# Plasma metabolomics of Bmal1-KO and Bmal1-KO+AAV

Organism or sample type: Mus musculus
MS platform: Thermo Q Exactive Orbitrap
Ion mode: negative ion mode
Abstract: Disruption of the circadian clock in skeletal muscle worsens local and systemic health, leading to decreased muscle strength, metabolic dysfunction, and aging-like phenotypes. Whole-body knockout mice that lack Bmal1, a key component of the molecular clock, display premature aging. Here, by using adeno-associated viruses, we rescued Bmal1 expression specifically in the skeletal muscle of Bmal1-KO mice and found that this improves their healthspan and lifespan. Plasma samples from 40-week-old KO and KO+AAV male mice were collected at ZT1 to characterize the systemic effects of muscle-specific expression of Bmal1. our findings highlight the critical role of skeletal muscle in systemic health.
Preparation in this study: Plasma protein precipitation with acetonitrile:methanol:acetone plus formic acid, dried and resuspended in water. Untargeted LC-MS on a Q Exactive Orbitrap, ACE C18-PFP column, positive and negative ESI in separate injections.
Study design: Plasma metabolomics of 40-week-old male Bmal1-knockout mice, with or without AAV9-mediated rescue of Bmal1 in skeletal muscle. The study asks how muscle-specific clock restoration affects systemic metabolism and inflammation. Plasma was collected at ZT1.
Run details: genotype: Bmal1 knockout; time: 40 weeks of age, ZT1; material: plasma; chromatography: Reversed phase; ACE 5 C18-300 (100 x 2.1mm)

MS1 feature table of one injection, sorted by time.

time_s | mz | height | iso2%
465 | 244.074 | 1.2e5 | -
465 | 162.111 | 1.2e5 | -
465 | 291.018 | 1.1e5 | -
466 | 412.199 | 7.6e5 | -
466 | 242.077 | 3.4e5 | -
466 | 74.024 | 1.7e5 | -
466 | 145.085 | 1.6e5 | -
466 | 223.062 | 1.3e5 | -
466 | 214.108 | 1.2e5 | -
466 | 145.050 | 5.4e5 | -
466 | 252.107 | 5.3e5 | -
466 | 500.160 | 3.2e5 | -
466 | 661.263 | 2.9e5 | -
466 | 228.088 | 2.1e5 | -
466 | 246.992 | 2.0e5 | -
466 | 262.127 | 1.2e5 | -
466 | 219.077 | 1.2e5 | -
466 | 238.090 | 1.2e5 | -
466 | 201.077 | 1.2e5 | -
466 | 187.061 | 9.7e4 | -
466 | 275.022 | 4.2e5 | -
466 | 239.059 | 3.6e5 | -
466 | 217.061 | 2.6e5 | -
466 | 292.086 | 1.8e5 | -
466 | 247.028 | 1.8e5 | -
466 | 494.143 | 1.4e5 | -
466 | 659.247 | 1.2e5 | -
466 | 249.088 | 5.4e5 | -
466 | 142.066 | 2.1e5 | -
466 | 235.072 | 1.9e5 | -
466 | 165.019 | 1.6e5 | -
466 | 159.093 | 1.5e5 | -
466 | 75.030 | 1.4e5 | -
466 | 655.233 | 1.4e5 | -
466 | 448.147 | 3.8e5 | -
466 | 208.061 | 2.6e5 | -
466 | 74.024 | 2.0e5 | -
466 | 189.077 | 1.1e5 | -
467 | 173.986 | 7.9e5 | -
467 | 658.243 | 3.1e5 | -
467 | 284.125 | 2.0e5 | -
467 | 116.928 | 1.2e5 | -
467 | 501.163 | 1.1e5 | -
467 | 652.228 | 1.0e5 | -
467 | 455.068 | 1.0e5 | -
467 | 155.071 | 1.0e5 | -
467 | 221.990 | 7.6e5 | 10
467 | 229.155 | 5.1e5 | -
467 | 117.019 | 4.6e5 | -
467 | 469.098 | 1.8e5 | -
467 | 241.057 | 1.4e5 | -
467 | 299.071 | 1.0e5 | -
467 | 246.080 | 5.6e5 | -
467 | 261.041 | 5.1e5 | -
467 | 215.032 | 4.9e5 | -
467 | 497.139 | 2.3e5 | -
467 | 445.128 | 1.8e5 | -
467 | 219.087 | 1.7e5 | -
467 | 172.991 | 1.7e5 | -
467 | 263.038 | 1.7e5 | -
467 | 134.028 | 1.1e5 | -
467 | 88.003 | 9.7e4 | -
467 | 129.997 | 9.4e4 | -
467 | 373.077 | 4.4e5 | -
467 | 179.038 | 8.3e5 | 5
467 | 157.050 | 5.1e5 | -
467 | 213.077 | 4.6e5 | -
467 | 113.061 | 4.6e5 | -
467 | 371.098 | 4.3e5 | -
467 | 181.000 | 3.8e5 | 8
467 | 333.040 | 1.8e5 | -
467 | 215.092 | 1.4e5 | -
467 | 279.101 | 1.1e5 | -
468 | 347.109 | 5.8e5 | -
468 | 218.997 | 4.3e5 | -
468 | 161.082 | 2.4e5 | -
468 | 312.072 | 2.3e5 | -
468 | 90.027 | 1.6e5 | -
468 | 227.997 | 1.6e5 | -
468 | 321.028 | 1.0e5 | -
468 | 288.060 | 1.2e5 | -
468 | 179.056 | 8.4e5 | -
468 | 190.928 | 3.8e5 | -
468 | 146.938 | 3.7e5 | -
468 | 339.057 | 3.3e5 | -
468 | 217.029 | 3.2e5 | -
468 | 287.044 | 1.7e5 | 11
468 | 343.994 | 1.7e5 | -
468 | 269.087 | 1.5e5 | -
468 | 383.145 | 1.5e5 | -
468 | 349.013 | 1.4e5 | -
468 | 119.035 | 1.4e5 | -
468 | 293.050 | 1.0e5 | -
468 | 386.164 | 9.4e4 | -
469 | 372.093 | 1.2e5 | -
469 | 143.071 | 1.5e5 | -
469 | 285.061 | 1.7e5 | -
469 | 326.088 | 1.9e5 | -
469 | 201.038 | 1.9e5 | -
469 | 174.002 | 1.3e5 | -
470 | 224.999 | 1.4e5 | -
470 | 269.066 | 6.4e5 | -
471 | 256.022 | 2.4e5 | -
471 | 144.045 | 3.2e5 | -
471 | 203.002 | 2.8e5 | 3
471 | 262.127 | 1.1e5 | -
471 | 171.066 | 1.7e5 | -
471 | 200.986 | 9.4e4 | -
472 | 248.960 | 2.2e5 | -
472 | 270.008 | 1.2e5 | -
472 | 222.080 | 3.2e5 | 3
472 | 138.056 | 2.4e5 | -
473 | 249.088 | 1.0e5 | -
473 | 247.028 | 6.5e5 | 4
474 | 96.969 | 1.2e5 | -
474 | 294.101 | 1.2e5 | -
474 | 125.024 | 1.6e5 | -
474 | 430.072 | 1.5e5 | 11
474 | 315.096 | 2.8e5 | -
474 | 313.086 | 1.1e5 | -
475 | 172.098 | 1.8e5 | -
475 | 234.040 | 1.1e5 | -
476 | 182.046 | 1.3e5 | -
476 | 341.087 | 1.1e5 | -
477 | 326.088 | 1.1e5 | -
477 | 241.119 | 9.8e4 | -
477 | 180.973 | 3.4e5 | -
477 | 212.002 | 1.1e5 | -
477 | 252.087 | 7.4e5 | -
477 | 125.007 | 2.2e5 | 7
477 | 242.943 | 1.4e5 | -
478 | 179.038 | 3.0e5 | -
478 | 258.991 | 7.1e5 | 4
478 | 391.124 | 7.1e5 | 4
478 | 381.095 | 1.1e5 | 30
479 | 433.113 | 1.5e5 | 5
479 | 243.085 | 1.2e5 | -
479 | 199.059 | 8.8e5 | -
479 | 267.046 | 1.3e5 | -
479 | 285.132 | 1.0e5 | -
480 | 315.108 | 2.5e5 | -
480 | 180.030 | 2.6e5 | -
480 | 211.061 | 1.0e5 | -
480 | 203.092 | 1.6e5 | -
481 | 321.155 | 1.6e5 | -
481 | 215.092 | 1.1e5 | -
481 | 181.048 | 5.1e5 | -
481 | 358.054 | 1.6e5 | -
481 | 249.036 | 9.8e4 | -
482 | 282.989 | 1.4e5 | -
482 | 755.384 | 1.3e5 | 11
483 | 139.022 | 2.2e5 | -
483 | 231.041 | 1.8e5 | -
483 | 245.012 | 7.1e5 | 4
483 | 178.978 | 3.3e5 | -
483 | 264.984 | 1.7e5 | 8
483 | 102.956 | 1.7e5 | -
483 | 150.983 | 9.5e4 | -
483 | 157.012 | 5.3e5 | -
483 | 158.082 | 4.6e5 | -
483 | 113.989 | 1.2e5 | -
483 | 260.023 | 1.1e5 | -
483 | 259.118 | 1.0e5 | -
483 | 287.125 | 1.1e5 | 14
484 | 319.139 | 9.0e5 | -
484 | 363.166 | 1.8e5 | -
484 | 387.127 | 9.7e4 | -
484 | 233.012 | 3.0e5 | 4
484 | 281.053 | 1.0e5 | -
484 | 290.064 | 3.8e5 | -
485 | 314.025 | 5.0e5 | -
485 | 263.028 | 3.1e5 | -
485 | 215.083 | 2.6e5 | -
485 | 218.101 | 2.4e5 | -
485 | 359.096 | 2.0e5 | -
485 | 242.997 | 1.9e5 | -
485 | 216.123 | 1.3e5 | -
485 | 308.008 | 3.5e5 | -
485 | 218.996 | 3.3e5 | -
485 | 297.061 | 2.6e5 | -
485 | 190.051 | 2.0e5 | -
485 | 170.082 | 1.1e5 | -
485 | 312.030 | 9.8e4 | -
485 | 236.009 | 5.8e5 | -
485 | 262.011 | 1.5e5 | -
485 | 292.031 | 1.4e5 | -
485 | 447.078 | 4.5e5 | -
485 | 137.024 | 4.2e5 | -
485 | 385.103 | 1.8e5 | -
486 | 214.027 | 6.1e5 | -
486 | 558.136 | 1.5e5 | -
486 | 580.130 | 9.0e5 | -
486 | 177.801 | 7.3e5 | -
486 | 574.113 | 3.2e5 | -
486 | 148.040 | 2.1e5 | -
486 | 177.041 | 1.5e5 | -
486 | 303.017 | 1.3e5 | -
486 | 247.028 | 1.2e5 | -
486 | 165.019 | 8.7e5 | -
486 | 77.039 | 8.0e5 | -
486 | 395.064 | 4.3e5 | -
486 | 132.045 | 2.7e5 | -
486 | 168.030 | 1.5e5 | -
486 | 487.156 | 1.4e5 | -
487 | 177.808 | 2.7e5 | -
487 | 238.006 | 1.8e5 | -
487 | 120.045 | 1.1e5 | -
487 | 178.297 | 7.0e5 | -
487 | 781.171 | 2.1e5 | -
487 | 309.102 | 1.8e5 | -
487 | 162.023 | 1.6e5 | -
487 | 201.113 | 1.1e5 | -
487 | 441.061 | 2.8e5 | -
487 | 216.025 | 2.2e5 | -
487 | 448.080 | 1.4e5 | -
487 | 422.179 | 1.6e5 | -
487 | 166.023 | 1.1e5 | -
487 | 246.080 | 1.8e5 | -
487 | 224.056 | 9.9e4 | -
488 | 261.134 | 1.7e5 | -
488 | 404.192 | 7.2e5 | -
488 | 261.087 | 4.4e5 | -
488 | 387.165 | 1.6e5 | -
488 | 401.084 | 5.4e5 | 9
488 | 157.050 | 3.6e5 | -
488 | 92.007 | 9.8e4 | -
489 | 445.059 | 3.0e5 | -
489 | 263.028 | 1.6e5 | -
489 | 314.025 | 3.7e5 | -
489 | 455.068 | 3.7e5 | 10
489 | 443.167 | 9.3e4 | -
489 | 167.038 | 5.7e5 | 6
489 | 134.865 | 1.1e5 | -
489 | 162.839 | 9.5e4 | -
489 | 467.041 | 3.5e5 | 19
489 | 351.983 | 9.4e4 | -
489 | 132.868 | 9.4e4 | -
489 | 279.985 | 1.4e5 | -
489 | 307.004 | 1.1e5 | -
490 | 358.001 | 3.3e5 | 8
490 | 421.136 | 2.3e5 | 5
490 | 334.039 | 1.9e5 | -
490 | 376.086 | 1.2e5 | -
490 | 375.130 | 1.2e5 | -
490 | 143.071 | 5.7e5 | -
490 | 239.997 | 5.4e5 | 5
490 | 199.059 | 4.3e5 | -
490 | 203.002 | 1.6e5 | -
491 | 227.128 | 1.3e5 | -
491 | 297.061 | 2.7e5 | -
491 | 375.104 | 1.0e5 | -
491 | 261.088 | 3.1e5 | -
492 | 273.091 | 5.9e5 | 4
492 | 174.002 | 1.0e5 | -
492 | 264.984 | 9.6e4 | -
492 | 334.982 | 2.0e5 | -
493 | 178.978 | 3.0e5 | -
493 | 376.064 | 1.7e5 | -
493 | 224.999 | 1.1e5 | -
493 | 225.040 | 1.0e5 | -
494 | 242.996 | 9.0e5 | -
494 | 240.085 | 1.7e5 | -
494 | 79.956 | 1.3e5 | -
494 | 204.070 | 5.3e5 | 4
494 | 241.119 | 1.5e5 | -
494 | 236.056 | 1.5e5 | -
494 | 261.124 | 2.0e5 | -
494 | 151.040 | 1.2e5 | -
494 | 96.969 | 1.2e5 | -
494 | 324.015 | 2.2e5 | -
495 | 75.008 | 1.8e5 | -
495 | 404.192 | 5.4e5 | 4
495 | 347.977 | 4.8e5 | -
495 | 269.961 | 2.3e5 | -
495 | 341.960 | 1.5e5 | -
495 | 90.027 | 1.3e5 | -
495 | 246.171 | 1.2e5 | -
495 | 210.994 | 1.0e5 | -
495 | 79.956 | 5.8e5 | -
495 | 261.007 | 2.2e5 | -
495 | 425.012 | 1.7e5 | -
495 | 290.161 | 1.5e5 | -
495 | 291.959 | 1.4e5 | -
495 | 457.165 | 1.3e5 | -
495 | 475.101 | 1.2e5 | -
495 | 462.967 | 1.2e5 | 22
495 | 101.060 | 2.6e5 | -
495 | 144.103 | 1.8e5 | -
495 | 132.045 | 1.8e5 | -
495 | 311.124 | 1.6e5 | -
495 | 470.069 | 1.5e5 | -
495 | 188.093 | 1.4e5 | -
495 | 330.079 | 1.1e5 | -
496 | 284.073 | 1.9e5 | -
496 | 472.082 | 1.4e5 | -
496 | 327.060 | 1.4e5 | -
496 | 338.088 | 4.8e5 | 2
496 | 296.979 | 2.2e5 | -
496 | 281.054 | 2.0e5 | -
496 | 281.984 | 1.0e5 | -
496 | 283.069 | 2.7e5 | -
496 | 286.089 | 1.9e5 | -
496 | 217.107 | 1.1e5 | -
496 | 158.082 | 7.8e5 | -
497 | 304.122 | 1.5e5 | -
498 | 224.999 | 9.9e4 | -
498 | 153.019 | 6.0e5 | -
498 | 256.065 | 1.3e5 | -
499 | 317.033 | 2.2e5 | 4
499 | 242.013 | 4.8e5 | 4
499 | 317.124 | 4.7e5 | -
499 | 166.051 | 1.8e5 | -
500 | 269.100 | 3.4e5 | -
500 | 214.108 | 1.9e5 | -
500 | 171.066 | 1.8e5 | -
500 | 287.077 | 2.4e5 | -
500 | 274.112 | 1.5e5 | -
500 | 341.087 | 2.0e5 | -
501 | 430.983 | 7.0e5 | -
501 | 445.007 | 6.3e5 | 11
501 | 395.007 | 4.4e5 | 94
501 | 508.999 | 4.4e5 | 104
501 | 485.039 | 2.2e5 | 102
501 | 436.975 | 9.3e4 | -
501 | 432.981 | 8.6e5 | 47
501 | 365.048 | 6.5e5 | 3
501 | 113.024 | 6.3e5 | -
501 | 220.061 | 3.3e5 | -
501 | 512.994 | 1.5e5 | 14
501 | 399.001 | 1.3e5 | 11
501 | 233.006 | 1.2e5 | -
501 | 258.038 | 1.0e5 | -
502 | 170.082 | 5.7e5 | -
502 | 190.051 | 5.1e5 | -
502 | 307.140 | 1.1e5 | -
502 | 295.130 | 2.9e5 | -
502 | 301.038 | 1.1e5 | -
503 | 418.208 | 3.1e5 | 4
504 | 215.010 | 1.7e5 | -
504 | 232.117 | 1.4e5 | -
504 | 215.092 | 1.1e5 | -
505 | 186.113 | 6.6e5 | -
505 | 130.087 | 4.9e5 | -
505 | 308.072 | 2.0e5 | -
505 | 263.023 | 1.2e5 | -
505 | 230.056 | 1.1e5 | 29
505 | 289.002 | 8.8e5 | 3
505 | 284.111 | 9.4e4 | -
505 | 310.984 | 1.0e5 | -
506 | 145.087 | 2.2e5 | -
506 | 242.996 | 1.8e5 | -
506 | 157.012 | 4.4e5 | -
506 | 190.051 | 1.9e5 | -
506 | 245.012 | 5.8e5 | 4
506 | 90.027 | 1.2e5 | -
507 | 328.041 | 2.1e5 | -
507 | 250.025 | 1.3e5 | 30
507 | 74.024 | 2.2e5 | -
507 | 304.080 | 9.9e4 | -
508 | 371.134 | 1.4e5 | -
508 | 272.057 | 1.2e5 | -
508 | 249.041 | 1.1e5 | -
508 | 91.055 | 9.5e4 | -
508 | 332.125 | 4.3e5 | 7
508 | 250.070 | 4.4e5 | -
509 | 299.197 | 1.1e5 | -
509 | 144.045 | 3.3e5 | -
509 | 284.017 | 1.7e5 | -
509 | 320.072 | 1.1e5 | -
510 | 116.050 | 5.2e5 | -
510 | 172.040 | 4.5e5 | -
510 | 151.040 | 1.3e5 | -
511 | 270.007 | 1.5e5 | -
511 | 495.119 | 2.8e5 | 8
511 | 270.095 | 1.6e5 | -
511 | 348.086 | 1.3e5 | -
511 | 242.139 | 7.8e5 | -
511 | 293.015 | 3.3e5 | 7
511 | 289.038 | 4.7e5 | 4
511 | 231.027 | 2.9e5 | -
512 | 91.055 | 1.4e5 | -
512 | 279.018 | 1.6e5 | -
513 | 225.113 | 1.5e5 | -
513 | 127.076 | 2.9e5 | -
513 | 193.048 | 1.6e5 | -
513 | 215.128 | 1.3e5 | -
513 | 257.103 | 1.2e5 | -
513 | 137.024 | 1.5e5 | -
514 | 240.085 | 7.6e5 | 1
514 | 170.082 | 4.7e5 | -
514 | 308.072 | 1.0e5 | -
514 | 204.070 | 4.5e5 | 5
515 | 274.075 | 8.3e5 | 3
515 | 153.019 | 2.4e5 | -
515 | 289.002 | 1.4e5 | -
515 | 296.057 | 1.1e5 | -
515 | 215.092 | 9.4e4 | -
515 | 162.023 | 1.5e5 | -
515 | 185.082 | 2.2e5 | -
516 | 217.108 | 2.3e5 | -
